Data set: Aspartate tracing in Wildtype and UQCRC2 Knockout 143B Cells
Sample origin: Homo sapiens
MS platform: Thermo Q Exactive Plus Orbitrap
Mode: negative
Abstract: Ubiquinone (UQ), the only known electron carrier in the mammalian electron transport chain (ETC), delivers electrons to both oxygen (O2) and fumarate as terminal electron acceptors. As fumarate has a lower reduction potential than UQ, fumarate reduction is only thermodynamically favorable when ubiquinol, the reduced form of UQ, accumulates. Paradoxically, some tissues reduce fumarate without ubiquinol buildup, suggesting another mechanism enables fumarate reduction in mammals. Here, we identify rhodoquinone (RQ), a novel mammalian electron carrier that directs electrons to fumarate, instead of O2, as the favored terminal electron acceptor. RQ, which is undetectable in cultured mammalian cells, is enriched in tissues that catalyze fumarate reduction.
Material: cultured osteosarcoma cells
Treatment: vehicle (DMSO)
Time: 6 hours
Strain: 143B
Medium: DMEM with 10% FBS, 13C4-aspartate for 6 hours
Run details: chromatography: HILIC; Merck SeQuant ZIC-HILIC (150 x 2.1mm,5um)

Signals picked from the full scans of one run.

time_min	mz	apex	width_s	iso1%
7.14	113.034	2.8e4	12	-
7.14	198.113	2.7e4	16	-
7.16	145.050	7.4e4	16	-
7.16	105.044	4.5e4	9	-
7.16	189.077	4.0e4	4	-
7.16	136.050	3.9e4	9	-
7.16	216.087	2.8e4	10	-
7.16	319.968	2.6e4	16	-
7.16	391.092	3.2e4	32	-
7.18	118.040	6.6e4	10	-
7.18	124.050	3.5e4	10	-
7.18	215.055	3.4e4	30	-
7.18	126.018	2.9e4	7	-
7.18	156.138	2.8e4	22	-
7.18	172.097	2.5e4	12	-
7.21	157.115	6.8e4	16	-
7.21	125.899	4.9e4	6	-
7.21	400.129	3.4e4	19	-
7.21	93.000	3.2e4	23	-
7.21	150.055	2.9e4	19	-
7.21	88.003	2.7e4	15	-
7.23	173.092	1.5e5	17	-
7.23	140.964	6.5e4	44	-
7.23	130.040	6.0e4	12	-
7.23	196.073	5.3e4	15	-
7.23	132.983	2.8e4	19	-
7.23	133.086	2.7e4	6	-
7.23	153.991	2.7e4	12	-
7.23	125.034	2.5e4	9	-
7.26	122.966	3.6e4	39	-
7.26	168.910	3.3e4	39	-
7.26	126.055	3.3e4	55	-
7.26	165.055	3.1e4	38	-
7.26	126.091	3.1e4	38	-
7.26	179.070	2.7e4	33	-
7.26	105.054	2.4e4	9	-
7.28	204.912	2.8e4	36	-
7.28	132.029	2.5e4	17	-
7.28	191.107	2.3e4	6	-
7.30	171.076	5.4e4	23	-
7.30	162.040	5.0e4	16	-
7.30	162.959	4.6e4	12	-
7.30	114.934	3.7e4	7	-
7.30	125.898	3.5e4	7	-
7.30	211.169	3.1e4	44	-
7.30	141.018	2.6e4	9	-
7.33	90.932	8.8e4	116	-
7.33	157.115	7.3e4	10	-
7.33	316.097	3.2e4	16	-
7.33	214.188	3.0e4	36	-
7.33	174.076	2.6e4	12	-
7.33	186.019	2.6e4	10	-
7.33	127.896	2.4e4	6	-
7.35	164.037	2.0e5	16	-
7.35	233.077	4.1e4	13	-
7.35	125.899	3.9e4	9	-
7.35	290.088	3.5e4	17	9
7.35	94.992	2.7e4	20	-
7.35	127.050	2.4e4	9	-
7.38	245.114	6.2e4	15	-
7.38	117.927	5.6e4	67	-
7.38	344.102	2.5e4	10	-
7.40	206.046	9.1e4	42	-
7.40	162.958	3.4e4	9	-
7.40	114.933	3.0e4	26	-
7.40	360.010	2.9e4	21	-
7.40	282.033	2.7e4	23	-
7.40	166.086	2.3e4	6	-
7.43	111.019	2.1e5	22	-
7.43	145.050	1.9e5	6	-
7.43	83.024	1.8e5	7	-
7.43	91.029	1.5e5	6	-
7.43	131.034	1.4e5	6	-
7.43	120.055	1.3e5	6	-
7.43	157.050	1.2e5	12	-
7.43	163.061	1.0e5	15	-
7.43	134.035	9.6e4	6	-
7.43	92.024	9.1e4	9	-
7.43	81.044	5.8e4	17	-
7.43	82.040	4.9e4	16	-
7.43	99.018	3.5e4	12	-
7.43	153.054	3.2e4	17	-
7.43	184.097	3.1e4	54	-
7.43	139.039	2.4e4	6	-
7.45	113.023	1.6e5	26	-
7.45	323.079	1.4e5	15	13
7.45	283.030	8.9e4	20	-
7.45	361.007	8.6e4	22	9
7.45	157.115	7.8e4	22	-
7.45	242.051	7.3e4	23	-
7.45	366.108	7.0e4	15	-
7.45	108.020	3.7e4	9	-
7.45	152.070	3.2e4	49	-
7.45	95.012	2.9e4	15	-
7.45	99.924	2.9e4	28	-
7.45	239.003	4.3e4	19	-
7.47	90.008	1.4e5	130	-
7.47	355.097	2.7e4	41	-
7.47	127.896	2.6e4	10	-
7.47	291.065	2.5e4	16	-
7.47	149.060	2.4e4	20	-
7.48	287.052	1.9e5	19	-
7.48	322.082	4.0e4	15	-
7.50	112.039	4.8e4	269	-
7.50	153.016	3.9e4	19	-
7.50	186.077	2.9e4	10	-
7.50	120.044	2.8e4	41	-
7.50	156.138	2.7e4	28	-
7.50	88.003	2.6e4	9	-
7.50	278.981	2.5e4	20	-
7.50	191.107	2.3e4	10	-
7.52	71.012	9.9e4	31	-
7.52	157.129	8.4e4	36	-
7.52	148.050	5.6e4	7	-
7.52	121.051	5.1e4	9	-
7.52	105.044	4.7e4	7	-
7.52	125.899	4.5e4	13	-
7.52	108.020	3.9e4	13	-
7.52	157.131	3.0e4	9	-
7.52	288.055	2.9e4	15	-
7.52	141.018	2.8e4	25	-
7.52	189.076	2.7e4	9	-
7.52	72.008	2.5e4	22	-
7.52	99.080	2.4e4	29	-
7.52	113.034	2.3e4	10	-
7.55	179.055	9.4e4	28	-
7.55	156.065	4.3e4	84	-
7.55	201.087	2.8e4	9	-
7.55	111.080	2.6e4	15	-
7.57	143.034	6.5e4	29	-
7.57	267.025	5.3e4	13	-
7.57	144.065	3.7e4	45	-
7.57	133.086	2.6e4	20	-
7.60	377.142	3.7e4	42	-
7.60	167.020	2.9e4	12	-
7.62	211.000	1.0e5	16	-
7.62	194.939	4.9e4	41	-
7.62	107.933	2.6e4	7	-
7.64	325.094	2.7e4	9	-
7.67	253.093	7.3e4	16	-
7.67	91.039	4.8e4	22	-
7.67	78.965	3.5e4	16	-
7.67	162.959	2.9e4	15	-
7.67	198.953	2.9e4	28	-
7.67	97.064	2.6e4	29	-
7.67	320.092	2.4e4	13	-
7.67	369.120	7.8e4	8	12
7.69	221.051	4.4e4	12	-
7.69	150.001	3.4e4	28	-
7.69	132.983	3.4e4	19	-
7.69	243.033	3.3e4	10	-
7.69	114.935	3.2e4	22	-
7.69	198.113	2.5e4	12	-
7.72	134.959	4.7e4	42	-
7.72	370.140	2.6e4	16	-
7.72	153.054	2.4e4	25	-
7.72	76.990	2.4e4	20	-
7.72	371.136	8.4e4	15	16
7.74	74.992	1.3e5	49	-
7.74	132.866	1.3e5	6	-
7.74	203.053	1.1e5	12	-
7.74	157.116	6.3e4	28	-
7.74	125.899	5.0e4	7	-
7.74	268.071	4.9e4	20	-
7.74	99.044	4.3e4	65	-
7.74	243.046	3.8e4	9	-
7.77	328.925	3.1e4	102	-
7.79	255.822	7.9e4	6	-
7.79	257.819	7.3e4	7	-
7.79	194.058	3.0e4	10	-
7.79	172.097	2.5e4	15	-
7.79	259.816	2.3e4	6	-
7.79	224.012	5.5e4	7	-
7.79	239.030	2.7e4	6	-
7.81	169.833	2.1e5	10	-
7.81	167.836	1.7e5	6	-
7.81	171.830	1.0e5	13	-
7.81	192.050	4.1e4	19	-
7.81	288.909	3.8e4	13	-
7.81	226.009	3.1e4	4	-
7.81	328.058	2.8e4	71	-
7.81	181.122	2.7e4	6	-
7.82	239.017	2.3e4	6	-
7.84	201.801	7.1e4	16	-
7.84	155.865	3.9e4	9	-
7.84	111.080	2.5e4	12	-
7.86	232.924	1.5e5	13	-
7.86	348.087	8.1e4	8	20
7.86	157.116	6.3e4	14	-
7.86	161.841	5.9e4	9	-
7.86	153.867	5.8e4	14	-
7.86	159.844	4.8e4	7	-
7.86	110.925	4.2e4	7	-
7.86	108.020	3.9e4	14	-
7.86	212.882	3.6e4	7	-
7.86	172.829	3.6e4	14	-
7.86	336.898	2.7e4	9	-
7.86	105.044	2.7e4	15	-
7.86	113.034	2.7e4	6	-
7.86	149.060	2.4e4	6	-
